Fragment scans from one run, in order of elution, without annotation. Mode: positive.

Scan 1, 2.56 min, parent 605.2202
137.0261 [3]
265.1086 [6]
267.1206 [6]
267.1483 [4]
268.1321 [5]
285.1111 [3]
291.1166 [3]
293.1252 [3]
307.1528 [9]
319.1382 [4]
320.0976 [4]
321.1364 [6]
323.1476 [10]
335.1450 [9]
339.1810 [5]
340.7202 [3]
345.1935 [3]
349.1646 [4]
363.1473 [4]
365.1544 [3]
383.2077 [3]
386.2159 [4]
469.1783 [3]
567.3552 [4]
590.2114 [3]
602.3193 [4]
603.2027 [14]
605.2205 [100]

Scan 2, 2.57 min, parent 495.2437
127.0394 [5]
151.0387 [15]
153.0177 [11]
153.0539 [4]
163.0741 [6]
181.0532 [12]
211.0794 [4]
225.0866 [5]
237.1119 [4]
247.0957 [4]
249.1068 [11]
250.1151 [7]
251.1219 [10]
252.1286 [5]
253.1257 [12]
265.1020 [19]
265.1443 [12]
267.1568 [36]
279.1363 [5]
293.1311 [4]
295.1309 [6]
296.1374 [6]
315.1576 [6]
437.2335 [12]
438.2310 [4]
493.1615 [5]
493.2596 [14]
495.2378 [100]

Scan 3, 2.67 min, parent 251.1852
81.0715 [32]
96.0494 [48]
98.9750 [44]
111.0666 [45]
117.0870 [77]
123.0460 [52]
132.0640 [44]
145.0490 [37]
145.1004 [34]
155.0102 [51]
162.0865 [37]
175.1308 [73]
176.0598 [41]
182.0704 [49]
182.9994 [38]
187.0443 [38]
193.0833 [58]
198.0729 [48]
199.0442 [34]
207.1031 [67]
208.0985 [40]
217.0835 [36]
222.1152 [47]
231.0869 [33]
233.1200 [34]
236.0932 [34]
236.1658 [37]
245.0440 [100]

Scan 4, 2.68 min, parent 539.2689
137.0622 [5]
153.0943 [5]
181.0497 [16]
197.0682 [6]
211.0900 [6]
243.1554 [10]
265.1396 [8]
267.1604 [5]
277.0977 [6]
277.1466 [5]
279.1213 [20]
281.1387 [10]
283.1579 [24]
293.1350 [10]
295.1475 [5]
295.1659 [5]
297.1357 [5]
297.1707 [6]
307.1540 [10]
310.9904 [5]
321.1356 [6]
323.1476 [9]
343.0977 [10]
387.1477 [6]
481.2647 [9]
537.1756 [7]
537.2811 [14]
539.2652 [100]

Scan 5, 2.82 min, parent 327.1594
81.0705 [9]
99.0343 [8]
99.0795 [8]
107.0869 [9]
133.0644 [28]
135.0798 [15]
137.0582 [100]
145.0663 [11]
145.1026 [10]
151.0736 [24]
153.0963 [10]
163.0754 [57]
175.0820 [12]
175.1102 [15]
181.0487 [9]
187.0769 [8]
189.0974 [14]
204.1145 [9]
263.1051 [14]
269.1318 [10]
293.1404 [9]
295.1358 [35]
296.1327 [10]
307.1849 [10]
311.2173 [8]
325.1590 [37]
325.1992 [96]
327.1611 [79]

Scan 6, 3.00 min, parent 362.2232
80.0554 [22]
89.0601 [99]
90.0631 [13]
102.0711 [16]
115.0749 [11]
119.9837 [8]
124.0808 [17]
127.0347 [9]
132.1006 [8]
133.0870 [100]
134.0902 [20]
152.0773 [11]
153.0937 [9]
155.1018 [43]
164.1038 [14]
167.0727 [12]
175.1086 [8]
177.1111 [81]
181.0493 [10]
204.0876 [8]
235.1032 [10]
235.1305 [8]
265.1632 [11]
280.1147 [10]
283.1813 [10]
309.1991 [13]
343.1225 [8]
362.2228 [36]

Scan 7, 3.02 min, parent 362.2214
80.0561 [70]
89.0616 [45]
95.0490 [40]
111.0831 [39]
117.0640 [24]
123.0371 [29]
124.0789 [42]
131.0480 [24]
133.0874 [78]
146.0927 [45]
155.0979 [100]
165.0161 [26]
177.1122 [67]
183.0994 [33]
183.1458 [35]
189.0677 [30]
213.1066 [33]
269.1136 [26]
276.1231 [28]
283.1841 [27]
289.1815 [30]
307.1896 [30]
317.1169 [29]
331.1295 [27]
342.1696 [26]
343.1844 [35]
345.2520 [28]
362.2227 [65]

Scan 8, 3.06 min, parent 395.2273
87.0456 [28]
89.0614 [100]
124.0827 [19]
133.0873 [72]
135.0828 [21]
144.0762 [17]
153.0908 [22]
166.0927 [42]
167.0687 [19]
175.1098 [11]
177.1126 [29]
188.1069 [42]
193.0875 [13]
199.1234 [16]
205.1187 [12]
210.1099 [12]
211.1328 [13]
221.1369 [21]
239.1482 [11]
262.1576 [35]
263.1632 [11]
265.1581 [18]
287.1437 [17]
377.2435 [13]
379.2067 [11]
393.1610 [16]
393.1918 [50]
393.2226 [41]

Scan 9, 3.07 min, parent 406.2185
89.0628 [5]
133.0847 [5]
143.0892 [3]
144.0790 [6]
166.0913 [7]
167.0757 [3]
176.1189 [3]
177.0941 [3]
177.1113 [3]
178.1165 [2]
182.1067 [2]
189.0910 [4]
211.1333 [4]
232.1360 [4]
306.1434 [2]
309.1151 [2]
349.1967 [2]
361.1279 [2]
371.1761 [3]
373.7130 [3]
382.2121 [3]
389.1956 [4]
397.1929 [2]
401.1687 [2]
403.7104 [13]
404.0643 [3]
404.2034 [2]
406.2166 [100]

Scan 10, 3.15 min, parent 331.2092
79.0587 [1]
95.0537 [1]
125.0968 [1]
149.0910 [1]
179.1054 [1]
185.0821 [1]
189.0969 [1]
250.1185 [1]
253.0859 [1]
254.1126 [1]
261.1851 [1]
267.1045 [1]
277.1422 [1]
279.1896 [1]
293.1784 [1]
311.1833 [1]
313.1629 [1]
315.2101 [1]
329.1377 [1]
329.1951 [10]
331.2091 [100]

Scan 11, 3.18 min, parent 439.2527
89.0607 [77]
102.0636 [14]
113.0559 [11]
123.0414 [12]
133.0849 [55]
134.0907 [14]
135.0790 [12]
144.0763 [16]
151.0748 [23]
153.0858 [12]
166.0895 [44]
177.1154 [45]
181.0524 [15]
188.0980 [27]
202.1002 [11]
206.1201 [12]
210.1152 [43]
221.1366 [30]
235.1382 [17]
244.1564 [15]
253.1075 [11]
305.1728 [14]
313.0889 [11]
387.2170 [12]
421.2252 [15]
436.2343 [19]
437.1541 [14]
437.2497 [100]

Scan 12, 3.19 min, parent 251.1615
77.0395 [4]
95.0854 [6]
120.0866 [4]
125.0931 [8]
133.0675 [5]
146.0712 [5]
153.0946 [7]
161.0798 [5]
165.0943 [5]
168.1105 [5]
175.1136 [8]
177.1238 [5]
188.1144 [6]
189.0415 [5]
194.1176 [4]
197.0949 [4]
213.1145 [4]
220.0954 [7]
230.0465 [5]
230.0882 [6]
231.0496 [5]
233.1258 [5]
233.1640 [7]
234.9916 [5]
243.1100 [6]
249.1176 [5]
249.1484 [10]
251.1632 [100]

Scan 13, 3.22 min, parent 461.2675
87.0521 [10]
89.0595 [100]
90.0638 [17]
117.0932 [10]
131.0665 [10]
133.0869 [58]
144.0744 [19]
155.1001 [13]
166.0899 [59]
166.9884 [8]
177.0910 [8]
177.1136 [54]
178.1169 [14]
188.1041 [22]
189.1603 [7]
199.1301 [15]
210.1195 [21]
233.1287 [8]
237.0971 [8]
243.1543 [9]
254.1427 [13]
265.1093 [8]
339.1894 [10]
417.7414 [9]
444.2441 [8]
450.2771 [11]
458.7266 [7]
461.2636 [16]

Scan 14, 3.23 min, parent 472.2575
86.0681 [4]
89.0558 [11]
99.0448 [5]
127.0734 [5]
133.0879 [8]
163.1101 [6]
166.0908 [12]
177.1176 [4]
185.1333 [5]
188.1030 [6]
199.0996 [5]
215.0587 [4]
221.1152 [5]
223.1342 [3]
249.1418 [3]
250.1526 [4]
251.1263 [4]
436.2703 [3]
441.2538 [4]
447.7366 [3]
461.2646 [13]
464.2560 [4]
469.2748 [21]
469.7551 [11]
470.2417 [6]
470.2792 [10]
470.3172 [3]
472.2564 [100]

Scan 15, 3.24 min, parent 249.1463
123.0812 [5]
125.0961 [12]
129.0650 [4]
133.0619 [4]
135.0833 [8]
136.0457 [6]
139.0762 [6]
147.0924 [5]
149.0537 [5]
152.0636 [7]
152.0842 [4]
157.0989 [4]
172.1203 [5]
179.0939 [8]
185.0412 [4]
187.0662 [5]
189.1332 [5]
192.0940 [4]
193.0584 [5]
197.0997 [4]
205.1232 [7]
226.1052 [4]
230.0871 [4]
231.1276 [6]
238.1171 [6]
240.1155 [4]
247.1156 [5]
249.1473 [100]

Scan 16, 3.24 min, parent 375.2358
99.0423 [2]
109.1013 [2]
123.0755 [3]
139.0698 [3]
141.0884 [5]
150.0546 [3]
153.0966 [3]
157.0462 [3]
183.1352 [2]
191.1461 [2]
194.0943 [3]
199.1040 [5]
199.1378 [3]
207.0930 [2]
219.0999 [3]
232.0297 [2]
232.1133 [2]
277.1751 [3]
279.1573 [3]
305.0987 [2]
321.1726 [2]
341.2224 [4]
345.0519 [3]
355.1717 [3]
357.1929 [4]
359.2146 [2]
373.2195 [9]
375.2349 [100]

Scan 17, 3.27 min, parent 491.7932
86.0948 [30]
87.0452 [42]
89.0603 [86]
108.0445 [21]
131.0737 [23]
133.0851 [82]
151.0408 [35]
155.1036 [29]
163.0765 [31]
166.0876 [100]
177.1140 [42]
181.1294 [22]
188.1047 [54]
210.1167 [56]
218.0836 [26]
221.1406 [39]
232.1318 [65]
243.1545 [24]
249.1416 [70]
265.1365 [21]
307.1792 [23]
437.2630 [22]
472.2892 [32]
473.2792 [22]
475.2616 [40]
483.2748 [53]
484.2827 [54]
490.2201 [32]

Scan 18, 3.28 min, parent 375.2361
95.0535 [3]
97.0685 [6]
109.0631 [7]
127.0750 [6]
133.0895 [6]
134.0348 [3]
151.0380 [7]
154.9969 [3]
160.1154 [4]
167.1112 [3]
176.1222 [3]
179.0662 [4]
183.0712 [4]
187.0956 [4]
194.1211 [3]
196.0774 [5]
197.1268 [4]
223.1357 [3]
225.0954 [3]
227.1801 [4]
251.1477 [3]
284.1429 [3]
291.2018 [5]
311.0663 [4]
357.2180 [5]
361.1971 [3]
373.2151 [8]
375.2343 [100]

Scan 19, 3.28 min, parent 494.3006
89.0604 [100]
102.0675 [44]
103.0704 [14]
122.0632 [18]
124.0813 [24]
133.0849 [89]
155.0978 [35]
164.1015 [26]
166.0890 [25]
177.1106 [82]
199.1255 [40]
206.0804 [14]
210.1145 [17]
221.1385 [33]
243.1480 [18]
249.1462 [21]
254.1406 [22]
265.1659 [18]
281.0552 [13]
283.1445 [15]
295.1557 [13]
298.1656 [13]
316.1309 [15]
393.1964 [19]
459.2973 [15]
491.2564 [44]
492.2684 [30]
492.7643 [15]

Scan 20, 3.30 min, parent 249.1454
85.0661 [3]
97.0386 [3]
105.0723 [2]
113.0262 [5]
119.0782 [4]
126.0657 [2]
135.0771 [3]
147.1160 [3]
151.0628 [2]
155.0663 [3]
157.0618 [3]
157.0992 [3]
173.1021 [3]
173.1350 [4]
177.0907 [3]
184.0882 [3]
189.0056 [3]
189.1298 [4]
194.0845 [3]
209.0849 [3]
211.0601 [3]
221.0963 [7]
229.0901 [2]
231.1343 [6]
231.1706 [2]
232.0510 [3]
236.1108 [4]
249.1463 [100]

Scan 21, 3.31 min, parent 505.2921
89.0604 [83]
102.0676 [9]
125.0994 [8]
133.0866 [100]
144.0772 [32]
157.0869 [8]
166.0927 [30]
177.1149 [39]
188.1038 [51]
199.1058 [8]
199.1248 [27]
210.1147 [22]
221.1382 [25]
232.1268 [29]
254.1452 [16]
265.1632 [12]
276.1510 [9]
277.1460 [8]
280.1523 [10]
281.1767 [8]
283.1553 [8]
298.1481 [9]
305.1355 [19]
353.2183 [9]
489.2355 [9]
502.3305 [8]
502.8164 [8]
503.2846 [8]

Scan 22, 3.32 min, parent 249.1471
81.0195 [3]
111.0797 [3]
123.0792 [4]
127.0704 [4]
137.0933 [3]
143.0497 [4]
143.0963 [3]
147.0821 [8]
154.0932 [3]
160.0569 [3]
169.0179 [3]
176.0789 [3]
179.0284 [4]
185.0125 [4]
191.0843 [3]
191.1443 [3]
199.0188 [4]
203.0565 [3]
203.1071 [4]
211.0991 [4]
229.0737 [3]
229.1413 [3]
230.1461 [7]
231.1447 [3]
233.1550 [7]
236.0468 [4]
240.1573 [3]
249.1470 [100]

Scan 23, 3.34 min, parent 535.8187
89.0604 [100]
117.0880 [27]
133.0859 [53]
144.0752 [53]
177.1123 [46]
184.0736 [27]
188.1027 [38]
210.1137 [42]
219.1264 [34]
232.1307 [72]
242.7575 [28]
251.0856 [35]
254.1467 [25]
265.1678 [25]
267.1572 [27]
276.1560 [36]
295.1484 [36]
337.1548 [39]
342.1795 [26]
481.3000 [26]
521.2672 [27]
525.8184 [27]
527.3006 [93]
527.8049 [38]
528.3219 [30]
533.1572 [29]
533.2741 [69]
534.2728 [30]

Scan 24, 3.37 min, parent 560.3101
89.0606 [8]
109.0680 [2]
133.0911 [4]
149.0999 [2]
151.0367 [3]
153.0909 [2]
161.0967 [2]
166.0893 [4]
167.0700 [2]
177.1140 [6]
184.0997 [2]
210.1225 [5]
221.0712 [2]
221.1389 [4]
232.1308 [2]
233.1166 [2]
289.1375 [2]
298.1730 [3]
318.1122 [2]
530.1576 [2]
540.3179 [3]
549.3189 [9]
549.8231 [4]
550.3267 [2]
557.3036 [7]
557.8329 [10]
558.3293 [6]
560.3087 [100]

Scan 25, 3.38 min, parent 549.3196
89.0597 [100]
133.0841 [95]
137.0579 [48]
144.0740 [54]
166.0891 [40]
166.1235 [16]
177.1145 [72]
183.1052 [17]
187.0132 [21]
188.1039 [84]
199.1229 [36]
210.1191 [31]
221.1360 [79]
232.1288 [21]
254.1366 [27]
287.1845 [18]
305.1378 [24]
320.1835 [26]
321.1389 [17]
322.1324 [17]
331.1824 [18]
363.1748 [18]
381.1206 [15]
444.1181 [16]
455.2353 [19]
546.7855 [15]
547.2784 [36]
549.3257 [56]

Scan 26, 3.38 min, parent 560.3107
89.0615 [6]
109.1032 [3]
133.0865 [4]
137.0592 [3]
157.1185 [3]
163.1123 [3]
177.1131 [3]
197.0849 [3]
210.1104 [3]
232.1310 [3]
239.1514 [3]
240.1222 [3]
249.1487 [3]
317.2109 [4]
319.2323 [3]
335.1855 [4]
349.1965 [3]
375.2080 [4]
397.7011 [3]
523.2802 [4]
540.3069 [3]
544.2645 [4]
549.3160 [11]
549.8215 [4]
557.3004 [8]
557.8275 [9]
558.3138 [5]
560.3080 [100]

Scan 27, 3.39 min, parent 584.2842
125.0010 [12]
137.1030 [3]
179.0692 [5]
181.0468 [5]
184.0737 [100]
185.0770 [10]
221.1497 [4]
259.0836 [4]
273.1075 [4]
307.1902 [3]
317.2079 [3]
321.1401 [3]
325.1239 [5]
327.1052 [4]
337.1653 [4]
339.1397 [4]
349.1956 [7]
355.1304 [6]
396.1514 [5]
422.2076 [5]
435.2392 [3]
549.2865 [3]
581.3455 [29]
582.2320 [3]
582.2533 [4]
582.3083 [9]
582.3594 [21]
584.2819 [46]

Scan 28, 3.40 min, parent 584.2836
95.0878 [4]
117.0916 [4]
124.9962 [5]
161.0586 [3]
176.0757 [3]
184.0725 [78]
185.0813 [5]
185.1304 [3]
191.0695 [4]
209.0955 [3]
217.0688 [4]
268.0804 [4]
293.1719 [4]
321.0818 [3]
325.1427 [4]
359.1191 [5]
373.1023 [4]
382.1907 [4]
404.1530 [4]
495.2852 [3]
510.1413 [3]
551.3168 [5]
563.2972 [5]
581.3018 [17]
581.3559 [42]
582.2248 [8]
582.3230 [100]
584.2844 [81]

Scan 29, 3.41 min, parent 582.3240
89.0591 [7]
133.0870 [6]
151.0762 [3]
161.0905 [2]
166.0923 [6]
177.1128 [6]
179.0658 [3]
184.0742 [18]
188.0979 [3]
189.0423 [2]
209.0806 [4]
210.1159 [6]
232.1397 [7]
259.0819 [3]
263.1281 [4]
265.1587 [6]
268.0835 [3]
307.1531 [3]
309.1703 [3]
339.1127 [3]
571.3302 [11]
571.8362 [10]
579.2349 [4]
579.3141 [21]
579.3702 [3]
579.8443 [18]
580.3263 [10]
582.3228 [100]

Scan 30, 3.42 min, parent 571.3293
86.0982 [3]
89.0618 [21]
124.9981 [6]
133.0836 [13]
144.0799 [4]
166.0915 [4]
177.1091 [10]
181.0504 [4]
184.0729 [100]
188.1012 [7]
199.1251 [4]
210.1169 [6]
211.0192 [3]
221.1399 [3]
254.0573 [3]
254.1438 [4]
265.1420 [3]
331.1579 [4]
349.1966 [4]
363.2185 [3]
373.1843 [3]
383.1477 [4]
428.2073 [4]
531.2461 [3]
568.3007 [11]
568.8540 [3]
569.1948 [4]
569.3148 [9]

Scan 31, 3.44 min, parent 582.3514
87.0450 [13]
89.0600 [100]
133.0852 [91]
134.0918 [26]
144.0767 [25]
155.0988 [21]
177.1121 [88]
181.0534 [13]
184.0728 [32]
199.1257 [38]
209.0789 [19]
221.1375 [22]
243.1478 [30]
244.1545 [14]
251.0787 [16]
265.1397 [15]
265.1676 [19]
309.1959 [13]
565.3324 [14]
571.3401 [31]
571.8358 [16]
579.2415 [21]
579.3088 [71]
579.3502 [48]
579.8330 [20]
579.8578 [24]
580.3118 [20]
580.3416 [23]

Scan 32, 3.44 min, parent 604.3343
89.0607 [5]
133.0858 [8]
155.1003 [6]
166.0848 [8]
177.1081 [5]
188.1023 [6]
193.0836 [6]
207.0748 [4]
210.1169 [12]
213.0547 [5]
215.0579 [5]
236.0975 [5]
255.0923 [5]
349.1999 [5]
365.1586 [5]
411.1617 [4]
419.2332 [6]
593.3514 [9]
593.8560 [6]
601.2144 [4]
601.2863 [7]
601.3258 [14]
601.8555 [10]
602.3093 [9]
602.3645 [11]
602.7651 [5]
602.8213 [5]
604.3342 [100]

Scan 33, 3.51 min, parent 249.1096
77.0603 [8]
85.0285 [4]
93.0328 [6]
111.0710 [4]
133.1037 [5]
137.1021 [6]
138.0603 [7]
140.9755 [7]
147.0772 [5]
149.0935 [5]
157.1030 [8]
159.0798 [4]
161.0425 [5]
168.0925 [5]
173.0922 [6]
176.0492 [8]
176.0705 [5]
181.0375 [5]
192.1194 [4]
193.0394 [4]
193.0712 [7]
201.0798 [4]
206.0958 [5]
225.1059 [5]
233.1535 [7]
245.2370 [5]
247.0817 [11]
249.1075 [100]

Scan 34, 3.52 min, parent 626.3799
87.0463 [6]
89.0574 [8]
91.0446 [6]
102.0733 [7]
133.0857 [12]
155.0991 [7]
175.0966 [6]
177.1097 [37]
184.0700 [11]
210.1148 [6]
212.9106 [5]
221.0939 [5]
221.1370 [10]
243.1548 [7]
244.9212 [7]
245.9333 [7]
247.9361 [5]
265.1626 [7]
393.9665 [7]
540.9954 [10]
622.0281 [7]
622.3619 [6]
623.0334 [100]
623.3056 [27]
623.8527 [7]
624.0320 [27]
624.3347 [11]
624.3704 [8]

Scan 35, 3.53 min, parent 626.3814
89.0585 [16]
123.0424 [7]
123.0796 [6]
133.0858 [11]
144.0742 [6]
177.1125 [11]
184.0735 [15]
221.1381 [9]
241.1072 [6]
246.9182 [6]
248.9178 [6]
287.1728 [8]
287.9470 [7]
307.1534 [10]
351.2177 [8]
383.1992 [7]
418.1650 [7]
436.2131 [7]
455.2215 [7]
607.3128 [6]
622.0287 [20]
623.0320 [100]
623.2337 [10]
623.3089 [13]
623.3446 [11]
624.0328 [28]
624.3072 [7]
624.3403 [11]

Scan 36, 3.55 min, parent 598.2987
125.0041 [5]
184.0734 [100]
185.0775 [8]
595.3209 [6]
595.3454 [7]
596.2888 [2]
596.3438 [6]
598.2982 [50]

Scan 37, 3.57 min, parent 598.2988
124.9996 [3]
184.0732 [81]
185.0770 [5]
186.0721 [2]
595.2736 [2]
595.3389 [6]
596.3090 [3]
596.3453 [5]
598.2985 [100]

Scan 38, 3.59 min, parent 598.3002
86.0969 [3]
125.0010 [3]
125.0989 [2]
149.0927 [2]
167.0643 [2]
181.0810 [2]
184.0741 [100]
185.0772 [6]
263.0829 [2]
295.0881 [2]
299.1122 [5]
481.2754 [4]
595.2379 [3]
595.3426 [15]
596.3400 [3]
598.3007 [60]

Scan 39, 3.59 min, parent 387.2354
85.0663 [4]
109.0611 [3]
133.0966 [4]
152.1135 [3]
165.0889 [3]
181.0500 [3]
191.0644 [3]
193.0995 [3]
197.0445 [3]
199.1037 [3]
214.0765 [3]
216.0768 [2]
218.0703 [5]
255.1279 [3]
259.1325 [2]
266.1002 [3]
289.1668 [3]
294.0902 [3]
302.1846 [3]
314.1318 [5]
315.0922 [2]
328.2232 [3]
337.1049 [3]
351.2157 [2]
351.2593 [5]
352.2007 [3]
385.2215 [4]
387.2345 [100]

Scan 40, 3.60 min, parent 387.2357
99.0473 [3]
141.0900 [5]
149.0968 [6]
155.1100 [3]
165.0911 [3]
181.0492 [6]
191.0678 [4]
233.1211 [3]
245.0564 [3]
251.1989 [4]
261.0957 [3]
271.0979 [3]
277.0883 [4]
291.1989 [3]
328.1710 [3]
333.1880 [3]
341.1243 [3]
342.1881 [3]
343.1307 [3]
361.1519 [3]
368.1882 [3]
378.1723 [3]
385.1288 [3]
385.1778 [3]
385.2127 [3]
385.2583 [3]
385.2882 [4]
387.2347 [100]

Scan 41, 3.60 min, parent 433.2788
97.1017 [3]
99.0467 [2]
127.0880 [3]
150.0956 [2]
151.1118 [3]
152.0409 [3]
153.0583 [3]
168.0751 [3]
201.1196 [3]
207.1017 [3]
223.1321 [3]
224.0866 [3]
249.1131 [2]
262.1181 [3]
268.1293 [2]
269.1160 [2]
283.2047 [2]
287.1453 [3]
293.1044 [3]
324.1287 [2]
341.0944 [2]
368.1915 [2]
413.2125 [3]
417.2240 [3]
430.2093 [4]
431.2105 [6]
431.2524 [7]
433.2767 [100]

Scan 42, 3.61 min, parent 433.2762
123.0784 [2]
167.0764 [2]
171.1183 [2]
174.1366 [2]
191.1055 [2]
193.1243 [2]
203.1086 [2]
205.0854 [2]
219.0697 [2]
227.1268 [2]
249.0671 [2]
259.1261 [2]
263.0974 [2]
287.1465 [6]
351.2242 [2]
375.2124 [3]
377.2253 [3]
380.1125 [2]
398.2425 [2]
413.2168 [3]
414.2569 [3]
415.2286 [3]
417.2314 [5]
422.9575 [2]
431.1626 [5]
431.2093 [5]
431.2451 [6]
433.2755 [100]

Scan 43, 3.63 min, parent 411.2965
103.0763 [19]
117.0884 [17]
121.0914 [11]
123.0400 [22]
125.0987 [10]
135.0855 [12]
137.0949 [15]
153.0903 [15]
155.1052 [11]
167.1111 [11]
175.1306 [31]
179.1196 [12]
183.1375 [14]
197.0795 [12]
206.0839 [17]
209.1194 [16]
211.0406 [11]
223.1261 [20]
257.1478 [11]
275.1284 [11]
291.1567 [12]
351.1776 [12]
375.2201 [12]
375.2481 [12]
377.2313 [15]
391.2458 [12]
409.2198 [73]
409.2502 [100]

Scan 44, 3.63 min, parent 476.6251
80.0541 [22]
87.0413 [22]
89.0595 [40]
102.0666 [81]
124.0803 [38]
130.0544 [21]
133.0883 [83]
149.0973 [32]
155.0976 [65]
164.1031 [28]
168.1102 [32]
177.1118 [100]
200.1601 [23]
213.1165 [25]
227.1136 [55]
268.0729 [21]
285.1213 [36]
305.1557 [23]
305.1899 [26]
309.1807 [21]
339.1698 [27]
385.1966 [23]
391.2163 [27]
422.2630 [29]
435.2137 [23]
441.3118 [31]
455.0914 [24]
474.2495 [27]

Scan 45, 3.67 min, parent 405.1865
89.0607 [13]
111.0786 [14]
151.0743 [21]
177.0894 [13]
192.0597 [10]
197.1180 [11]
199.1333 [17]
201.0906 [12]
201.1088 [10]
205.0923 [13]
213.1099 [20]
226.1202 [14]
227.1270 [22]
231.1246 [31]
233.1269 [15]
245.1367 [15]
246.1509 [12]
247.0991 [10]
269.1483 [10]
289.1427 [26]
327.1490 [10]
369.2259 [11]
387.2021 [31]
389.2069 [15]
391.2126 [13]
403.1790 [23]
403.2267 [36]
405.1914 [100]

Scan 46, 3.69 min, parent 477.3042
99.0442 [5]
123.0832 [5]
127.0754 [6]
151.0748 [6]
179.0670 [4]
182.1061 [4]
193.1198 [4]
214.1204 [3]
223.1680 [4]
227.1250 [4]
231.1298 [5]
251.1608 [6]
280.1263 [4]
317.1943 [4]
338.1649 [5]
361.1812 [4]
363.1752 [4]
374.1255 [3]
378.2082 [3]
380.4595 [4]
397.2164 [4]
417.2383 [3]
441.2064 [3]
459.2562 [5]
460.2717 [4]
475.2241 [9]
475.2585 [9]
477.3009 [100]

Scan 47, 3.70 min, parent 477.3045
97.0673 [4]
123.0828 [4]
137.0953 [4]
149.0546 [4]
162.0564 [6]
165.1296 [4]
178.0862 [4]
181.0494 [3]
191.1083 [4]
199.0548 [4]
199.1105 [4]
203.0757 [3]
228.1326 [4]
245.1409 [4]
251.1599 [14]
252.1651 [5]
259.0930 [7]
267.1248 [4]
269.1598 [3]
298.1099 [4]
419.2438 [3]
427.2291 [4]
441.2202 [4]
441.2519 [5]
461.2631 [5]
461.2849 [6]
475.2409 [19]
477.3029 [100]

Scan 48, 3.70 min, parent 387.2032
108.0921 [37]
114.0446 [39]
133.0499 [39]
139.0365 [63]
143.0705 [45]
145.1009 [57]
171.1084 [42]
181.1169 [52]
193.1211 [38]
209.0602 [37]
219.0876 [44]
223.0674 [43]
241.1141 [36]
249.1022 [36]
249.1522 [45]
252.0868 [44]
257.0894 [58]
267.0936 [54]
307.2386 [42]
323.0877 [45]
333.2360 [58]
351.2218 [70]
353.2379 [42]
359.7032 [61]
369.2302 [100]
371.1880 [62]
385.2182 [42]
385.3039 [92]

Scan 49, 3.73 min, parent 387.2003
111.0783 [44]
117.0690 [32]
121.0678 [35]
123.0831 [42]
125.0936 [100]
135.1148 [36]
137.0573 [40]
139.0733 [36]
155.0677 [35]
157.0894 [35]
166.1610 [36]
181.0488 [36]
183.1004 [80]
189.1288 [36]
199.1107 [43]
207.0655 [37]
209.1017 [54]
213.1089 [41]
223.1306 [91]
227.1309 [51]
265.1507 [34]
299.1200 [42]
312.1772 [36]
317.2138 [41]
335.2174 [40]
339.1301 [62]
351.2149 [58]
385.1834 [40]

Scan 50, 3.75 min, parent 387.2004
97.0652 [16]
99.0419 [26]
116.0779 [15]
121.1016 [35]
125.0946 [21]
127.0745 [18]
127.1136 [21]
149.1330 [20]
153.0918 [19]
189.1167 [16]
191.1047 [20]
205.0865 [19]
213.0487 [16]
227.1313 [19]
239.0813 [17]
245.1336 [18]
251.1692 [20]
270.2012 [17]
293.1538 [19]
332.1276 [16]
333.2447 [17]
335.2181 [20]
351.2216 [30]
352.2068 [27]
369.1503 [17]
369.2641 [25]
373.2321 [21]
387.2047 [100]

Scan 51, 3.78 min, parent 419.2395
99.0437 [11]
103.0522 [3]
111.0777 [3]
139.0821 [6]
143.0500 [3]
151.0740 [3]
155.0667 [3]
163.0867 [3]
167.0685 [5]
188.1030 [3]
191.0699 [8]
191.1047 [4]
239.1002 [3]
243.1288 [4]
246.1098 [4]
318.1237 [3]
321.1794 [4]
321.2092 [3]
335.1821 [3]
363.3045 [5]
383.1516 [4]
385.2164 [5]
389.1443 [5]
401.2372 [7]
403.1819 [3]
417.1099 [4]
417.2267 [14]
419.2392 [100]
